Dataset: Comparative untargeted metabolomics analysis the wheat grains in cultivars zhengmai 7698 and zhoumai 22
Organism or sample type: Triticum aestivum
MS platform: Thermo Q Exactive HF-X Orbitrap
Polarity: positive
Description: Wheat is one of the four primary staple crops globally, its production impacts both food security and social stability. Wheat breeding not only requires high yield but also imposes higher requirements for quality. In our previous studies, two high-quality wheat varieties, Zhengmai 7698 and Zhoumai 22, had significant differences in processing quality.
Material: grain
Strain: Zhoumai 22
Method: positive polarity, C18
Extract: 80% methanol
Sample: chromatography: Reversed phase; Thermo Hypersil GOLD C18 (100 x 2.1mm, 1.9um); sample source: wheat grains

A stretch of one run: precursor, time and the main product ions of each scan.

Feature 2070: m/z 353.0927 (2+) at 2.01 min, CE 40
57.0343 | 13
73.0290 | 8
85.0290 | 15
97.0289 | 10
127.0391 | 12
158.9967 | 10
170.9967 | 9
182.0339 | 25
191.0390 | 37
200.0439 | 15
201.0082 | 11
217.6869 | 12
219.0181 | 13
261.0295 | 10
263.0603 | 30
272.0653 | 100
272.5668 | 15
353.0923 | 79

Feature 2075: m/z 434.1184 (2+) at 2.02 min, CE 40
85.0287 | 26
97.0288 | 23
127.0390 | 19
158.9960 | 11
161.0296 | 11
182.0340 | 50
191.0387 | 56
200.0445 | 11
219.0175 | 11
220.9711 | 19
220.9971 | 11
261.0282 | 12
263.0599 | 19
264.0764 | 14
272.0651 | 68
353.0918 | 100
353.5932 | 28
434.1153 | 58

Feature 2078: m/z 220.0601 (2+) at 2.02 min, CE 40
55.9351 | 83
58.0658 | 92
72.0813 | 49
72.9377 | 81
84.0448 | 69
85.0290 | 47
89.9401 | 43
90.9482 | 73
98.9754 | 44
118.9425 | 42
135.9453 | 47
156.1023 | 55
165.9929 | 49
174.1130 | 67
177.9557 | 100
184.0966 | 67
191.9713 | 59
202.1076 | 46

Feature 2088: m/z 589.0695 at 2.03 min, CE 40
98.9759 | 10
110.9758 | 10
132.9585 | 14
170.9966 | 17
174.9692 | 14
186.9699 | 22
198.9700 | 20
201.0079 | 15
214.1872 | 100
219.0190 | 13
234.9881 | 12
261.0287 | 17
276.9999 | 45
300.9693 | 26
307.0107 | 18
321.0503 | 20
423.0795 | 33
543.1278 | 11

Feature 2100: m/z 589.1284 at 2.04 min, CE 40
98.9759 | 25
110.9756 | 26
132.9583 | 58
170.9968 | 40
174.9691 | 38
182.9962 | 25
186.9694 | 40
198.9690 | 42
201.0069 | 33
213.2484 | 56
216.9795 | 27
234.9888 | 29
261.0283 | 32
276.9998 | 100
279.0365 | 25
300.9502 | 25
307.0114 | 41
423.0799 | 79

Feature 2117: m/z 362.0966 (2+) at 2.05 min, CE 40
69.0342 | 19
85.0290 | 52
97.0291 | 25
127.0390 | 31
145.0495 | 23
158.9967 | 27
170.9971 | 18
182.0346 | 15
191.0392 | 52
200.0442 | 33
219.0186 | 19
219.0551 | 16
258.9838 | 25
261.0289 | 19
272.0655 | 49
281.0714 | 100
281.5719 | 22
380.0210 | 17

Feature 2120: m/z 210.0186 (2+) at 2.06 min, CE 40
55.9351 | 27
71.9299 | 11
72.9377 | 15
90.9480 | 13
105.9354 | 39
123.9452 | 11
129.0184 | 100
139.0026 | 32
144.9582 | 16
147.0287 | 53
149.9610 | 93
157.0130 | 43
162.9701 | 16
166.0474 | 37
167.9716 | 42
175.0243 | 38
183.9126 | 19
217.9896 | 17

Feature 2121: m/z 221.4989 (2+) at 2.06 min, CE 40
55.9352 | 4
58.0659 | 100
59.0690 | 3
72.9376 | 3
74.0608 | 4
90.9481 | 4
102.9477 | 3
104.1073 | 25
105.9347 | 3
111.0803 | 4
148.0759 | 6
149.9608 | 3
160.0755 | 6
161.9609 | 6
175.9771 | 4
179.9714 | 4
215.0020 | 5
215.0282 | 5

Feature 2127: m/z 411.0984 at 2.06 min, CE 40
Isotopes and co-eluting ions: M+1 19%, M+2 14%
101.0084 | 9
129.0035 | 10
143.0188 | 18
147.0145 | 10
155.0193 | 23
161.0298 | 10
167.0190 | 17
185.0293 | 32
197.0298 | 8
215.2344 | 52
245.0508 | 100
246.0511 | 10
249.0456 | 8
275.0606 | 12
300.9712 | 11
305.0720 | 8
365.0934 | 16
411.0990 | 12

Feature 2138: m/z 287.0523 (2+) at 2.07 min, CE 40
69.0342 | 38
81.0340 | 24
85.0288 | 95
97.0287 | 39
98.9756 | 64
119.0176 | 39
127.0395 | 47
143.0017 | 30
145.0496 | 29
174.0189 | 26
197.0213 | 40
206.0261 | 100
215.5751 | 94
259.9860 | 25
287.0530 | 98
291.0023 | 34
300.9597 | 26
411.0439 | 25

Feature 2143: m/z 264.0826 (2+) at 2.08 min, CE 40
55.9351 | 12
72.9378 | 15
85.0290 | 16
97.0288 | 12
122.0714 | 100
127.0391 | 9
144.0476 | 30
155.0193 | 11
174.0446 | 16
183.0506 | 14
185.0299 | 8
191.9717 | 44
208.8840 | 8
213.7370 | 27
213.7633 | 18
217.9516 | 11
245.0512 | 23
245.9451 | 14

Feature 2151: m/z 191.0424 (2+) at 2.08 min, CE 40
55.9351 | 18
70.9585 | 18
72.9378 | 17
90.9482 | 26
105.9350 | 21
114.9842 | 42
130.9789 | 71
132.9945 | 16
144.9583 | 21
145.9664 | 43
148.0756 | 100
148.9895 | 28
149.9609 | 21
158.9740 | 30
162.9686 | 21
163.9767 | 28
176.9847 | 37
177.9563 | 69

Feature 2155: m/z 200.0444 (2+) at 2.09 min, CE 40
55.9353 | 7
85.0288 | 9
96.0526 | 9
98.9756 | 10
110.0965 | 6
122.0965 | 36
124.0474 | 9
136.1119 | 29
140.0462 | 15
140.1067 | 7
141.0500 | 51
156.0741 | 15
158.9964 | 5
164.1069 | 100
170.9964 | 8
182.1177 | 32
183.9122 | 11
201.9224 | 5

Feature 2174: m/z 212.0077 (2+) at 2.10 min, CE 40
89.0077 | 40
101.9973 | 77
103.0392 | 42
110.0603 | 54
111.0021 | 74
111.0918 | 62
134.0052 | 54
135.0020 | 30
144.0075 | 49
147.9918 | 41
149.0599 | 27
153.0543 | 37
156.9973 | 83
158.9962 | 42
166.0870 | 45
180.0000 | 100
189.0055 | 33
220.9831 | 51

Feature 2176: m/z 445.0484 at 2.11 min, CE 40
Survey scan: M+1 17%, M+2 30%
84.0093 | 6
126.1422 | 7
176.9698 | 12
188.9694 | 16
200.9695 | 12
217.2517 | 36
218.9805 | 21
236.9907 | 35
279.0018 | 100
281.9646 | 7
300.9503 | 9
300.9812 | 8
309.0098 | 16
313.9816 | 9
340.7647 | 7
393.2880 | 7
399.0450 | 9

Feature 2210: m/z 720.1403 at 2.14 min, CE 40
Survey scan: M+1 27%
67.0211 | 20
300.9646 | 100
301.0227 | 22
598.1186 | 25

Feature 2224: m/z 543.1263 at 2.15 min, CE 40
123.1455 | 2
144.9581 | 3
149.9618 | 2
161.9603 | 3
175.9763 | 2
185.9623 | 3
196.7997 | 2
215.9737 | 3
220.1482 | 11
364.0075 | 3
381.0779 | 13
382.0191 | 8
543.1322 | 100

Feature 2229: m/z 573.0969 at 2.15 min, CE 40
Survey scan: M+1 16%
84.9602 | 34
98.9757 | 91
110.9759 | 54
124.9912 | 35
143.0017 | 60
158.9975 | 52
170.9971 | 58
182.9977 | 55
201.0070 | 81
219.0182 | 62
243.0187 | 39
261.0284 | 100
291.0036 | 45
300.9468 | 80
321.0496 | 33
411.0459 | 39
555.0868 | 56
573.0933 | 94

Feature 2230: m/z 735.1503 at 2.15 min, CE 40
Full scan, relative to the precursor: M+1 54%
76.9689 | 12
182.9977 | 15
216.2408 | 100
300.9414 | 16
300.9789 | 25
301.8500 | 11
349.0229 | 13
428.9201 | 12

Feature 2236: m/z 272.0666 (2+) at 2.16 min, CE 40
57.0342 | 13
73.0291 | 19
85.0288 | 18
97.0288 | 17
98.9756 | 25
146.0233 | 12
158.9966 | 20
161.0280 | 16
170.9966 | 20
182.0336 | 55
191.0389 | 100
191.5406 | 13
200.0442 | 31
201.0073 | 14
219.0177 | 18
261.0279 | 15
263.0600 | 20
272.0649 | 99

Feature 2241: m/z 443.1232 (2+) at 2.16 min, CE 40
85.0288 | 18
97.0287 | 10
127.0391 | 14
146.0235 | 10
182.0337 | 21
191.0390 | 36
198.9698 | 10
200.0454 | 13
206.9603 | 9
214.1210 | 23
272.0653 | 100
272.5657 | 14
277.0007 | 29
281.0706 | 12
307.0110 | 11
362.0973 | 31
362.5978 | 9
443.1227 | 12

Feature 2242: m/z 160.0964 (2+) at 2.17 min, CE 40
55.0549 | 4
58.0658 | 35
59.0498 | 9
59.0737 | 32
60.0814 | 100

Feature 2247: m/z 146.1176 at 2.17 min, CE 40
68.9978 | 54
72.9380 | 23
87.0080 | 27
90.9481 | 21
94.8563 | 15
129.0185 | 100

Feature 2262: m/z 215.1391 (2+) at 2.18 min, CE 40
55.9350 | 19
58.0658 | 12
62.4199 | 13
72.0814 | 93
72.9373 | 11
74.0969 | 11
89.9398 | 11
113.0344 | 15
116.0703 | 16
130.9817 | 15
158.9758 | 21
169.0106 | 24
197.0060 | 27
215.1390 | 100
300.9632 | 38

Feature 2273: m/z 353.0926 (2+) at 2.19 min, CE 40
57.0341 | 20
85.0288 | 15
97.0286 | 15
158.9967 | 14
170.9969 | 15
173.0216 | 17
182.0338 | 35
191.0385 | 42
200.0442 | 12
201.0073 | 15
217.4452 | 12
217.4707 | 30
219.0177 | 13
261.0276 | 17
263.0598 | 24
272.0652 | 100
272.5659 | 24
353.0904 | 100

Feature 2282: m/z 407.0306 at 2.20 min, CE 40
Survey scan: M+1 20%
72.9377 | 15
99.0292 | 16
117.0397 | 36
119.0195 | 17
127.0241 | 33
145.0347 | 92
185.0658 | 32
189.0249 | 23
195.0506 | 37
213.0614 | 31
215.0161 | 68
216.2179 | 100
239.0408 | 20
257.0505 | 19
300.9773 | 17
301.0407 | 16
389.0196 | 30
407.0270 | 22

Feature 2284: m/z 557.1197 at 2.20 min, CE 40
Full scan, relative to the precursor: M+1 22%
101.0091 | 35
145.0348 | 35
155.0190 | 82
169.0350 | 75
173.9605 | 33
185.0296 | 39
203.9727 | 37
245.0512 | 100
268.8673 | 35
275.0260 | 44
275.9926 | 60
300.9438 | 39
300.9812 | 39
335.0495 | 33
377.0542 | 40
395.0665 | 53
396.0347 | 84
557.1185 | 33

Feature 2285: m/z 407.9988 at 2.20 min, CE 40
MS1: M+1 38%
72.9378 | 19
137.0393 | 36
161.0397 | 52
163.0184 | 93
191.9702 | 22
203.0498 | 29
215.0150 | 27
215.8451 | 94
215.8716 | 41
216.9925 | 37
229.0285 | 100
235.0029 | 42
300.9707 | 25
301.0139 | 27
319.0223 | 75
364.0075 | 18
373.0007 | 32
391.0071 | 62

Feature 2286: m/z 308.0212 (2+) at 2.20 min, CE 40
58.9958 | 8
76.0221 | 99
84.0449 | 47
116.0167 | 24
130.0499 | 22
142.0321 | 14
144.0114 | 17
162.0220 | 60
170.0272 | 5
179.0485 | 100
208.8832 | 4
212.0084 | 9
218.8684 | 6
233.0591 | 30
245.0594 | 7
258.8625 | 4
276.8735 | 6
291.0644 | 4

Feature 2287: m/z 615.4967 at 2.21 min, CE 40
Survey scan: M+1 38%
65.9517 | 12
158.0123 | 12
247.1044 | 14
300.9573 | 40
459.4933 | 13
615.4929 | 100

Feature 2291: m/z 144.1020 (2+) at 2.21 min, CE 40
54.4841 | 25
62.3679 | 24
72.9377 | 24
76.4931 | 20
84.9602 | 77
92.9839 | 24
96.9860 | 21
118.8954 | 21
128.8502 | 22
217.5968 | 100
217.6232 | 75
245.9938 | 21

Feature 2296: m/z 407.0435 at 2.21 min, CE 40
72.9374 | 16
101.0087 | 18
117.0397 | 30
119.0194 | 21
127.0239 | 48
145.0344 | 100
159.0507 | 24
185.0677 | 26
189.0250 | 18
195.0502 | 49
213.0615 | 35
215.0162 | 94
239.0404 | 19
257.0509 | 29
300.9597 | 31
301.0408 | 37
371.0101 | 21
389.0196 | 15

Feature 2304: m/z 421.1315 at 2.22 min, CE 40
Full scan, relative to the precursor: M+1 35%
72.9377 | 2
130.9789 | 4
148.9886 | 2
158.9745 | 2
162.8787 | 2
180.8888 | 4
199.0056 | 3
208.8842 | 3
216.7451 | 19
220.9201 | 4
226.8939 | 3
259.0787 | 5
300.9606 | 5
358.9168 | 4
365.2597 | 2
376.9238 | 3
411.8083 | 3
421.1319 | 100

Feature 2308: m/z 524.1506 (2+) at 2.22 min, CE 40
85.0291 | 18
127.0390 | 25
136.0762 | 26
165.0549 | 20
182.0349 | 34
182.0818 | 41
191.0390 | 35
200.0451 | 14
216.3022 | 100
272.0656 | 52
300.9719 | 23
353.0923 | 37
353.5910 | 16
362.0961 | 17
434.6273 | 14
443.1222 | 51
443.6237 | 17
524.1501 | 30

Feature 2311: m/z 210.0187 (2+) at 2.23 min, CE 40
55.9351 | 5
68.9980 | 3
86.0608 | 3
105.9352 | 11
106.0268 | 4
111.0083 | 6
129.0184 | 100
130.9813 | 3
139.0025 | 34
147.0289 | 57
149.9612 | 21
157.0133 | 52
162.9695 | 3
166.0477 | 15
167.9715 | 9
175.0238 | 45
193.0345 | 8
300.9549 | 7

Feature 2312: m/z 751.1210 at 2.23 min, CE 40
64.9865 | 46
117.9008 | 39
217.8965 | 38
300.9630 | 100

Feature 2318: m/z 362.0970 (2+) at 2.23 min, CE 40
55.9349 | 25
69.0339 | 33
85.0289 | 65
89.9403 | 27
97.0283 | 33
127.0390 | 37
145.0491 | 27
161.9609 | 33
191.0387 | 71
200.0444 | 54
216.5061 | 91
216.5313 | 25
227.9692 | 21
261.0284 | 30
272.0642 | 52
281.0711 | 100
300.9727 | 29
362.0929 | 33

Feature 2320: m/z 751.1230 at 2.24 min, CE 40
72.0271 | 43
125.9042 | 41
146.8723 | 60
300.9373 | 94
300.9847 | 100
358.1533 | 40
514.9735 | 45
560.5630 | 48

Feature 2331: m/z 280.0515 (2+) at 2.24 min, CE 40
81.0706 | 14
84.9602 | 15
85.0289 | 35
95.0859 | 21
97.0290 | 19
127.0395 | 21
130.0864 | 20
196.0987 | 17
208.8841 | 22
216.1232 | 34
216.3815 | 15
221.0199 | 16
226.8948 | 16
244.1189 | 21
254.8886 | 16
262.1284 | 100
263.2375 | 17
277.0005 | 22

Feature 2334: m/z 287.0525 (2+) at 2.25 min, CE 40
57.0343 | 16
69.0342 | 21
85.0290 | 54
97.0287 | 26
98.9755 | 29
110.0127 | 16
119.0182 | 29
124.9911 | 17
127.0391 | 35
145.0498 | 26
174.0178 | 22
191.0394 | 21
197.0207 | 34
200.0450 | 19
206.0262 | 100
220.1975 | 23
287.0518 | 56
291.0027 | 25

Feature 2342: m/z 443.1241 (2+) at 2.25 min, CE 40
85.0288 | 19
134.9749 | 13
146.0230 | 11
162.9698 | 12
170.9968 | 11
182.0342 | 19
191.0389 | 31
200.0441 | 14
214.1307 | 31
261.0287 | 12
272.0656 | 100
272.5669 | 19
274.9865 | 13
277.0009 | 33
281.0704 | 16
307.0115 | 14
336.9855 | 15
362.0967 | 42

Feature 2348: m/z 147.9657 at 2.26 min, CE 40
53.9397 | 100
55.7402 | 78
67.6528 | 88
100.0666 | 89
108.2957 | 78

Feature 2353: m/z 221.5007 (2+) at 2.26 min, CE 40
55.9350 | 4
58.0659 | 100
72.9377 | 5
74.0605 | 4
90.9482 | 5
104.1074 | 19
105.9349 | 4
111.0803 | 3
130.0655 | 7
132.0449 | 4
148.0756 | 7
157.0762 | 4
158.0602 | 13
160.0760 | 7
161.9608 | 3
175.0870 | 26
175.9775 | 4
176.0727 | 4

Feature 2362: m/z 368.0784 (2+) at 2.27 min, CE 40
57.0342 | 5
62.4160 | 5
73.0290 | 7
85.0288 | 4
97.0288 | 5
127.0381 | 8
146.0230 | 6
158.9965 | 7
170.9966 | 5
182.0342 | 16
191.0393 | 24
200.0450 | 5
214.1290 | 40
214.1550 | 14
219.0186 | 5
272.0654 | 100
272.5681 | 17
300.9619 | 14

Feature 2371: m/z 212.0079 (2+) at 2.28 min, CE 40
89.0074 | 32
101.9972 | 55
111.0021 | 67
111.0920 | 74
124.9994 | 27
134.0050 | 64
135.0019 | 27
144.0072 | 66
147.9918 | 40
149.0598 | 30
153.0550 | 33
156.9974 | 73
158.9959 | 45
166.0873 | 41
179.9997 | 100
189.0058 | 35
195.0660 | 21
219.1653 | 44

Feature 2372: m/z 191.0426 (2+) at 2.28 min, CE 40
70.9586 | 18
72.9377 | 21
90.9482 | 23
105.9352 | 20
114.9844 | 42
130.9791 | 76
132.9949 | 18
144.9586 | 19
145.9665 | 38
148.0757 | 100
148.9896 | 29
149.9610 | 19
158.9738 | 32
162.9691 | 20
163.9770 | 28
176.9846 | 39
177.9565 | 62
215.2105 | 24

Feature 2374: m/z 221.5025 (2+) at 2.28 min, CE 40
55.9352 | 6
58.0658 | 100
72.9378 | 6
74.0606 | 5
90.9482 | 7
104.1072 | 18
121.0645 | 4
130.0652 | 9
132.0446 | 6
148.0757 | 7
157.0765 | 4
158.0602 | 14
160.0755 | 7
174.9912 | 4
175.0866 | 26
175.9760 | 4
214.1209 | 14
300.9677 | 4

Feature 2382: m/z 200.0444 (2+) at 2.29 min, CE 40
55.9351 | 15
85.0286 | 9
96.0529 | 19
98.9757 | 12
122.0967 | 13
124.0478 | 16
136.1120 | 11
140.0467 | 28
141.0502 | 100
156.0739 | 31
158.9746 | 11
159.0130 | 14
160.0145 | 10
164.1072 | 43
182.1179 | 15
183.9123 | 22
201.9230 | 12
214.0599 | 30

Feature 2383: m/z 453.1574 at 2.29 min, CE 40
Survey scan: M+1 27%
65.0752 | 2
127.0386 | 2
139.9230 | 2
145.0871 | 2
291.1056 | 4
300.9633 | 7
325.7761 | 2
453.1576 | 100

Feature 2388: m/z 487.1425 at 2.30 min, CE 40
85.0006 | 5
85.0289 | 5
185.0446 | 4
217.0898 | 20
217.1165 | 12
300.9745 | 8
347.0916 | 5
487.1411 | 100

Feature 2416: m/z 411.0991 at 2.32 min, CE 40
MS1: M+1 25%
143.0190 | 30
155.0189 | 23
161.0295 | 9
167.0192 | 15
173.0302 | 11
185.0298 | 33
197.0301 | 13
213.9260 | 73
213.9523 | 44
227.0390 | 11
234.0200 | 9
245.0506 | 100
246.0538 | 14
257.0512 | 10
275.0606 | 11
300.9514 | 28
305.0710 | 10
365.0941 | 17

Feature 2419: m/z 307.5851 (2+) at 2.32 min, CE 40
58.9957 | 8
76.0221 | 97
84.0449 | 90
116.0167 | 25
130.0500 | 60
142.0323 | 15
144.0115 | 20
162.0219 | 56
177.0327 | 12
179.0485 | 100
215.8641 | 6
231.0437 | 14
233.0589 | 27
235.0201 | 6
245.0594 | 7
291.0641 | 6
298.5698 | 5
355.0741 | 10

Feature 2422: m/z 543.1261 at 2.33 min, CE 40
203.0738 | 4
300.9686 | 4
381.0817 | 7
499.8980 | 4
543.1318 | 100

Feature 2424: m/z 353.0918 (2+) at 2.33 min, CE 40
57.0341 | 11
85.0289 | 12
97.0284 | 13
98.9764 | 9
127.0386 | 12
170.9963 | 12
182.0335 | 33
182.9958 | 9
191.0389 | 40
200.0443 | 13
201.0076 | 14
217.5570 | 55
219.0176 | 9
263.0599 | 31
272.0651 | 92
272.5638 | 13
300.9757 | 14
353.0896 | 100

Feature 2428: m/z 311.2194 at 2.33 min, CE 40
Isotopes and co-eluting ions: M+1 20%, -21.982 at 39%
55.9348 | 5
72.9375 | 6
94.8979 | 5
133.0320 | 5
183.9114 | 6
216.7950 | 46
294.1020 | 6
300.9725 | 12
311.2186 | 100

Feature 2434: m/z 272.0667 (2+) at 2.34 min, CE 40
57.0342 | 17
73.0290 | 18
85.0288 | 21
97.0289 | 18
98.9756 | 22
146.0234 | 17
158.9966 | 20
170.9962 | 18
182.0337 | 60
191.0388 | 100
200.0438 | 35
201.0072 | 15
213.3938 | 27
213.4203 | 22
219.0185 | 20
261.0283 | 19
263.0602 | 21
272.0652 | 92

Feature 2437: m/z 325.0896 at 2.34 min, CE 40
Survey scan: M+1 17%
62.0606 | 8
69.0341 | 8
84.0448 | 13
85.0288 | 25
97.0285 | 13
127.0387 | 16
140.0990 | 7
145.0496 | 12
156.9806 | 8
163.0600 | 7
180.8873 | 7
300.9673 | 17
310.8976 | 8
325.0897 | 100

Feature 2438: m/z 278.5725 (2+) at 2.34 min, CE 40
55.9351 | 32
71.9297 | 21
72.9378 | 31
84.0448 | 59
90.9478 | 22
130.0499 | 44
132.9578 | 17
147.9814 | 23
149.0231 | 100
165.9922 | 34
205.9872 | 57
208.8831 | 16
213.8004 | 73
213.8256 | 18
236.9898 | 30
251.0698 | 16
261.8895 | 18
300.9782 | 18

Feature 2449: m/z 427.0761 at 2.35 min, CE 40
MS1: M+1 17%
98.9755 | 77
110.9754 | 35
116.9861 | 15
128.9859 | 14
136.0611 | 29
158.9964 | 34
170.9962 | 32
182.9966 | 29
189.0072 | 15
201.0071 | 55
218.2539 | 35
219.0177 | 34
243.0179 | 23
261.0279 | 100
279.0385 | 32
321.0490 | 38
351.0601 | 17
427.0752 | 47

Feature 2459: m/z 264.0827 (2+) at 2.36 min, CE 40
55.9352 | 10
72.9377 | 17
73.0290 | 7
84.0451 | 8
85.0288 | 12
90.9481 | 12
122.0715 | 100
127.0398 | 10
144.0474 | 31
155.0190 | 8
165.9928 | 7
174.0456 | 9
183.0507 | 11
185.0290 | 10
191.9718 | 26
208.8835 | 13
217.6455 | 32
245.0489 | 22

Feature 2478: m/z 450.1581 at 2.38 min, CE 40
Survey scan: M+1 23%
51.0224 | 5
118.0860 | 4
209.8951 | 4
215.7533 | 34
215.7793 | 11
270.0923 | 5
288.1046 | 8
300.9810 | 9
353.6824 | 4
450.1576 | 100

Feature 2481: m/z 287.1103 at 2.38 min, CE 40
55.9351 | 18
69.0340 | 7
70.0656 | 8
71.9301 | 8
81.0341 | 26
85.0291 | 10
124.0395 | 7
143.0006 | 9
158.9617 | 10
161.1296 | 8
174.9913 | 10
193.0020 | 10
244.9234 | 10
259.9880 | 9
272.0352 | 7
287.1081 | 100

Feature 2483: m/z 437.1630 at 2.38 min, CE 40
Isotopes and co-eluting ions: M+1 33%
55.9352 | 6
62.8955 | 4
72.9376 | 5
95.9224 | 5
161.9607 | 5
300.9805 | 15
318.2402 | 5
437.1619 | 100

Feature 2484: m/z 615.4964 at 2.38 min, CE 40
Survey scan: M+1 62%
280.0067 | 12
300.9693 | 21
615.4933 | 100

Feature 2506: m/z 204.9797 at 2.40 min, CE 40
58.0658 | 100
102.0372 | 2
108.0810 | 3
146.0595 | 3
159.0800 | 2
187.0091 | 3
190.9975 | 5

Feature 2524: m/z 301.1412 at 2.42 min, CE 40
52.0805 | 8
55.9353 | 7
68.9137 | 7
69.9473 | 7
70.0660 | 8
84.9606 | 7
87.9945 | 6
95.0496 | 8
112.1470 | 7
130.0109 | 5
144.0318 | 7
215.9105 | 7
258.0524 | 11
286.0477 | 13
301.1380 | 100

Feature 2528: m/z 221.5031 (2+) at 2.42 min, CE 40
55.9351 | 6
58.0659 | 100
72.9379 | 6
74.0606 | 4
90.9483 | 6
104.1074 | 23
130.0653 | 14
132.0446 | 9
148.0754 | 8
149.9611 | 4
157.0765 | 5
158.0602 | 24
160.0756 | 5
174.9916 | 6
175.0868 | 42
175.9770 | 6
193.0022 | 4
214.0620 | 9

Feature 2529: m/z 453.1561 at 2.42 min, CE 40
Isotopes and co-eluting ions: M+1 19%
214.0041 | 6
214.0441 | 21
214.0847 | 6
214.1150 | 4
276.9133 | 3
300.9418 | 5
300.9773 | 4
400.1384 | 4
419.7191 | 4
453.1582 | 100

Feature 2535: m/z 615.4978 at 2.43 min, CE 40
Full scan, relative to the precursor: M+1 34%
64.0297 | 10
162.9008 | 9
217.1583 | 82
300.9606 | 18
303.8775 | 9
615.4942 | 100

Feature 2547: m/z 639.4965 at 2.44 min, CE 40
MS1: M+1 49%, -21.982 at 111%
62.9296 | 11
178.0766 | 11
217.1507 | 100
263.7124 | 12
300.9482 | 26
300.9828 | 16
639.4955 | 98

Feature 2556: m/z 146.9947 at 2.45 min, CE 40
53.7285 | 36
53.7959 | 39
53.9399 | 50
70.9424 | 38
88.2661 | 38
119.0492 | 100

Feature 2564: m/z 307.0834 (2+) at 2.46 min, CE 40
76.0222 | 25
76.0399 | 18
84.0449 | 100
130.0500 | 84
131.0449 | 9
162.0219 | 21
177.0331 | 20
179.0488 | 26
185.0386 | 7
214.6142 | 12
231.0438 | 27
233.0604 | 7
235.0207 | 12
243.0437 | 8
275.5678 | 9
298.5705 | 11
307.0880 | 8
355.0736 | 23

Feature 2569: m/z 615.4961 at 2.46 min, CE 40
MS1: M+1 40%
97.9008 | 8
113.0672 | 8
126.8568 | 9
262.9720 | 8
300.9810 | 26
408.9784 | 9
615.4941 | 100

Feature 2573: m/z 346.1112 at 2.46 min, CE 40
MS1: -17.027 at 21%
113.0348 | 17
128.9859 | 11
169.0626 | 13
184.0613 | 12
184.0809 | 13
187.0035 | 17
215.2029 | 24
215.2417 | 40
229.1561 | 22
240.9811 | 13
241.0122 | 11
246.0956 | 30
273.9014 | 12
300.9461 | 11
300.9993 | 13
319.0082 | 21
329.0303 | 27
346.1121 | 100
